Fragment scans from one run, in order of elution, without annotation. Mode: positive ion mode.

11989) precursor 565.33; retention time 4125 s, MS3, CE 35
- LOW: 443.309 507.334 537.351
- MID: 477.336 478.284 505.223 506.468 547.326 549.199
- TOP: 341.369

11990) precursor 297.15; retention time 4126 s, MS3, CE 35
- LOW: 210.043 255.258 279.100
- MID: 209.055 238.204 251.160 270.198
- HIGH: 237.077
- TOP: 269.094

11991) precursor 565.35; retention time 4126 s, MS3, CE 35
- MID: 492.287 507.417 522.451 537.164 550.371
- HIGH: 478.267 506.428 547.400
- TOP: 341.387 477.379

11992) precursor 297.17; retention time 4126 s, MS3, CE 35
- LOW: 251.269 252.146 279.039
- MID: 209.189 238.160 270.174
- HIGH: 237.115
- TOP: 269.129

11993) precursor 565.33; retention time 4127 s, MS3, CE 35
- LOW: 443.395 478.363 492.588 506.336 522.441 537.280 547.207 550.544
- MID: 477.279
- TOP: 341.417

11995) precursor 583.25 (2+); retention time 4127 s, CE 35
- LOW: 269.123 299.282 510.145 539.456
- MID: 341.481 566.391
- HIGH: 565.330
- TOP: 297.153

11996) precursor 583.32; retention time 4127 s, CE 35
- LOW: 269.209 298.185 299.164 539.427 566.374
- MID: 341.329
- HIGH: 565.303
- TOP: 297.206

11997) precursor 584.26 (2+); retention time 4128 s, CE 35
- LOW: 237.148 269.229 341.354 539.388
- MID: 298.202 299.210 566.391
- HIGH: 565.293
- TOP: 297.128

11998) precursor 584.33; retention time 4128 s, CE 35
- LOW: 269.095 539.473 540.368 567.337
- MID: 298.250 299.166 565.289 566.302
- TOP: 297.163

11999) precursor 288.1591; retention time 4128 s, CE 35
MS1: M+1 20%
- TOP: 203.018

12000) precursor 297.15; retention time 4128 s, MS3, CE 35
- LOW: 210.155 252.107 255.192 279.136
- MID: 209.116 238.151 251.296
- HIGH: 237.165
- TOP: 269.187

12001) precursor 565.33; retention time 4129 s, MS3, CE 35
- LOW: 442.498 492.421 506.296 507.384 523.234 547.305 548.419 549.336
- MID: 477.299
- TOP: 341.426

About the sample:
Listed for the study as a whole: food metagenome, blank sample
Mass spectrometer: LTQ-FT (Thermo Fisher Scientific)
Run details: food: Pork sausage Vienna; organism: food metagenome
Study: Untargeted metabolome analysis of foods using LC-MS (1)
